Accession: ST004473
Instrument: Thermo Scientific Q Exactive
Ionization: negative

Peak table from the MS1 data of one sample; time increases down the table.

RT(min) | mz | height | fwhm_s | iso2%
4.19 | 844.607 | 7.2e4 | 12 | -
4.19 | 132.900 | 7.0e4 | 18 | -
4.19 | 96.977 | 6.6e4 | 24 | -
4.19 | 193.108 | 5.8e4 | 6 | -
4.19 | 137.892 | 5.0e4 | 18 | -
4.19 | 154.948 | 4.5e4 | 34 | -
4.19 | 166.984 | 3.9e4 | 32 | -
4.19 | 120.017 | 3.6e4 | 34 | -
4.22 | 179.038 | 2.1e5 | 40 | -
4.22 | 76.970 | 2.0e5 | 27 | -
4.22 | 792.532 | 1.8e5 | 10 | 28
4.22 | 816.577 | 1.4e5 | 10 | 29
4.22 | 187.051 | 1.4e5 | 9 | -
4.22 | 115.004 | 7.8e4 | 35 | -
4.22 | 250.982 | 6.0e4 | 18 | -
4.22 | 156.999 | 4.9e4 | 50 | -
4.22 | 96.009 | 3.9e4 | 41 | -
4.22 | 131.091 | 3.8e4 | 74 | -
4.24 | 208.935 | 3.6e5 | 35 | -
4.24 | 210.932 | 1.4e5 | 35 | -
4.24 | 172.958 | 6.5e4 | 29 | -
4.24 | 194.906 | 4.7e4 | 25 | -
4.24 | 278.975 | 4.6e4 | 16 | -
4.24 | 300.968 | 4.2e4 | 15 | -
4.24 | 223.029 | 4.0e4 | 22 | -
4.27 | 118.001 | 1.4e5 | 65 | -
4.27 | 276.978 | 1.1e5 | 19 | -
4.27 | 276.932 | 1.1e5 | 19 | -
4.27 | 312.909 | 1.1e5 | 30 | 43
4.27 | 130.996 | 1.0e5 | 38 | -
4.27 | 329.923 | 9.4e4 | 18 | -
4.27 | 257.925 | 6.2e4 | 21 | -
4.27 | 74.962 | 4.0e4 | 18 | -
4.29 | 330.919 | 4.1e5 | 18 | 39
4.29 | 181.062 | 3.2e5 | 9 | -
4.29 | 110.899 | 8.3e4 | 52 | -
4.29 | 152.884 | 6.8e4 | 18 | -
4.29 | 150.887 | 6.3e4 | 18 | -
4.29 | 259.921 | 4.7e4 | 15 | -
4.29 | 182.003 | 4.5e4 | 84 | -
4.29 | 92.899 | 4.2e4 | 27 | -
4.29 | 220.971 | 4.0e4 | 52 | -
4.31 | 258.921 | 2.5e5 | 19 | -
4.31 | 128.999 | 1.4e5 | 38 | -
4.31 | 108.902 | 1.3e5 | 49 | -
4.31 | 252.942 | 9.6e4 | 49 | -
4.31 | 174.964 | 5.7e4 | 55 | -
4.31 | 202.929 | 5.2e4 | 63 | -
4.34 | 98.967 | 2.4e5 | 65 | -
4.34 | 116.004 | 2.0e5 | 59 | -
4.34 | 224.008 | 1.7e5 | 63 | -
4.34 | 169.007 | 1.1e5 | 64 | -
4.34 | 200.932 | 1.1e5 | 49 | -
4.34 | 171.004 | 1.0e5 | 68 | -
4.34 | 252.055 | 9.6e4 | 41 | -
4.34 | 226.005 | 7.5e4 | 64 | -
4.36 | 198.935 | 8.1e4 | 62 | -
4.36 | 184.000 | 4.5e4 | 96 | -
4.36 | 92.957 | 3.8e4 | 34 | -
4.39 | 222.011 | 1.3e5 | 61 | -
4.41 | 219.176 | 4.0e5 | 94 | -
4.41 | 216.078 | 1.3e5 | 41 | -
4.46 | 172.088 | 1.6e5 | 40 | -
4.46 | 91.030 | 3.8e4 | 53 | -
4.49 | 237.003 | 4.1e4 | 72 | -
4.51 | 105.038 | 4.4e4 | 63 | -
4.54 | 124.052 | 2.2e5 | 10 | -
4.61 | 205.062 | 3.2e5 | 9 | -
4.61 | 146.025 | 3.1e5 | 87 | -
4.61 | 187.051 | 9.3e4 | 12 | -
4.61 | 241.039 | 4.5e4 | 9 | -
4.71 | 136.040 | 5.5e4 | 18 | -
4.71 | 343.499 | 3.7e4 | 94 | -
4.73 | 109.041 | 1.5e5 | 44 | -
4.78 | 179.038 | 1.6e5 | 46 | -
4.78 | 158.127 | 4.8e4 | 70 | -
4.85 | 158.046 | 2.2e5 | 12 | -
4.88 | 148.041 | 3.6e5 | 149 | -
4.93 | 335.125 | 1.3e5 | 25 | -
4.93 | 839.006 | 7.5e4 | 18 | -
4.93 | 283.084 | 6.5e4 | 29 | -
4.93 | 305.115 | 4.7e4 | 24 | -
4.95 | 184.062 | 8.2e4 | 21 | -
4.98 | 106.041 | 3.9e5 | 12 | -
4.98 | 371.102 | 6.1e4 | 26 | -
5.34 | 886.554 | 6.9e4 | 66 | -
5.37 | 370.001 | 3.7e4 | 54 | -
5.44 | 871.345 | 4.6e4 | 37 | -
5.47 | 759.501 | 3.8e4 | 28 | -
5.49 | 885.551 | 1.3e5 | 51 | -
5.51 | 981.344 | 4.3e4 | 19 | -
5.56 | 301.108 | 6.7e4 | 29 | -
5.59 | 764.008 | 5.7e4 | 38 | -
5.59 | 145.050 | 4.3e4 | 9 | -
5.61 | 768.668 | 3.8e4 | 25 | -
5.64 | 593.501 | 5.8e4 | 73 | -
5.66 | 731.002 | 6.5e4 | 35 | -
5.66 | 201.967 | 4.1e4 | 67 | -
5.69 | 643.662 | 4.0e4 | 9 | -
5.71 | 627.991 | 5.1e4 | 48 | -
5.73 | 335.125 | 1.3e5 | 29 | -
5.73 | 925.679 | 4.9e4 | 42 | -
5.73 | 145.050 | 4.6e4 | 7 | -
5.76 | 371.102 | 6.5e4 | 35 | -
5.76 | 703.502 | 4.4e4 | 48 | -
5.83 | 70.965 | 5.7e4 | 31 | -
5.83 | 141.029 | 5.7e4 | 48 | -
5.83 | 143.027 | 5.6e4 | 31 | -
5.83 | 502.319 | 4.3e4 | 35 | -
5.88 | 755.507 | 4.7e4 | 38 | -
5.90 | 732.665 | 5.4e4 | 19 | -
5.90 | 623.331 | 3.9e4 | 7 | -
5.93 | 916.512 | 5.5e4 | 53 | -
5.93 | 483.320 | 5.2e4 | 20 | -
5.93 | 729.005 | 4.9e4 | 58 | -
5.93 | 566.999 | 4.4e4 | 35 | -
5.93 | 499.989 | 3.9e4 | 22 | -
5.93 | 392.985 | 3.8e4 | 20 | -
5.95 | 106.041 | 3.7e5 | 6 | -
5.95 | 799.344 | 4.7e4 | 10 | -
5.95 | 589.992 | 4.4e4 | 19 | -
5.98 | 696.998 | 4.9e4 | 13 | -
5.98 | 440.482 | 3.8e4 | 47 | -
5.98 | 693.669 | 3.7e4 | 12 | -
6.00 | 924.348 | 6.4e4 | 20 | -
6.00 | 330.980 | 4.3e4 | 63 | -
6.02 | 756.506 | 6.2e4 | 78 | -
6.02 | 622.664 | 5.3e4 | 12 | -
6.02 | 196.064 | 5.2e4 | 59 | -
6.02 | 759.501 | 5.0e4 | 9 | -
6.05 | 194.065 | 4.0e4 | 92 | -
6.07 | 891.010 | 5.2e4 | 17 | -
6.07 | 948.007 | 5.2e4 | 20 | -
6.10 | 694.336 | 5.9e4 | 19 | -
6.10 | 758.503 | 5.4e4 | 39 | -
6.10 | 656.670 | 5.4e4 | 20 | -
6.10 | 620.003 | 5.2e4 | 80 | -
6.10 | 943.514 | 3.9e4 | 20 | -
6.10 | 395.275 | 3.7e4 | 73 | -
6.15 | 804.668 | 5.2e4 | 52 | -
6.15 | 703.501 | 5.2e4 | 17 | -
6.15 | 329.478 | 4.9e4 | 12 | -
6.15 | 463.488 | 4.6e4 | 61 | -
6.15 | 254.971 | 4.4e4 | 79 | -
6.17 | 106.041 | 3.1e5 | 7 | -
6.17 | 372.304 | 7.7e4 | 119 | -
6.17 | 749.002 | 6.9e4 | 14 | -
6.17 | 227.087 | 5.8e4 | 20 | -
6.17 | 639.002 | 5.3e4 | 20 | -
6.17 | 944.513 | 4.2e4 | 13 | -
6.19 | 757.504 | 7.0e4 | 50 | -
6.19 | 925.014 | 5.8e4 | 27 | -
6.19 | 70.965 | 5.4e4 | 10 | -
6.19 | 465.652 | 5.0e4 | 16 | -
6.19 | 747.005 | 4.6e4 | 17 | -
6.19 | 836.343 | 4.2e4 | 27 | -
6.22 | 870.678 | 5.8e4 | 39 | -
6.24 | 203.043 | 1.4e5 | 23 | -
6.24 | 222.011 | 5.2e4 | 9 | -
6.24 | 603.665 | 5.0e4 | 19 | -
6.24 | 205.040 | 4.9e4 | 11 | -
6.26 | 168.136 | 9.4e4 | 29 | -
6.26 | 946.676 | 5.2e4 | 16 | -
6.26 | 118.030 | 3.8e4 | 17 | -
6.29 | 981.345 | 6.1e4 | 40 | -
6.29 | 72.963 | 5.6e4 | 68 | -
6.29 | 589.992 | 5.6e4 | 24 | -
6.29 | 728.672 | 4.9e4 | 32 | -
6.29 | 219.141 | 4.6e4 | 19 | -
6.29 | 566.999 | 4.4e4 | 13 | -
6.31 | 943.514 | 6.6e4 | 14 | -
6.31 | 357.482 | 5.5e4 | 69 | -
6.31 | 297.244 | 3.9e4 | 14 | -
6.34 | 243.082 | 1.5e5 | 63 | -
6.34 | 108.046 | 1.4e5 | 36 | -
6.34 | 161.047 | 5.5e4 | 16 | -
6.34 | 121.053 | 5.2e4 | 30 | -
6.34 | 89.043 | 5.1e4 | 46 | -
6.34 | 818.341 | 4.8e4 | 17 | -
6.34 | 180.947 | 4.0e4 | 13 | -
6.36 | 842.001 | 9.1e4 | 27 | -
6.36 | 945.344 | 7.5e4 | 14 | -
6.36 | 367.244 | 5.5e4 | 69 | -
6.36 | 392.319 | 5.4e4 | 17 | -
6.36 | 323.011 | 4.3e4 | 21 | -
6.38 | 393.278 | 1.1e5 | 120 | -
6.38 | 676.002 | 5.9e4 | 23 | -
6.38 | 755.506 | 4.9e4 | 14 | -
6.38 | 890.011 | 4.8e4 | 16 | -
6.38 | 644.327 | 4.6e4 | 20 | -
6.38 | 821.669 | 4.1e4 | 10 | -
6.41 | 498.658 | 6.3e4 | 24 | -
6.41 | 703.502 | 5.7e4 | 20 | -
6.41 | 620.003 | 4.6e4 | 9 | -
6.41 | 169.064 | 3.8e4 | 13 | -
6.43 | 430.317 | 6.8e4 | 20 | -
6.43 | 876.004 | 5.5e4 | 21 | -
6.48 | 183.061 | 2.8e5 | 53 | -
6.50 | 136.052 | 2.2e5 | 50 | -
6.50 | 121.033 | 7.3e4 | 44 | -
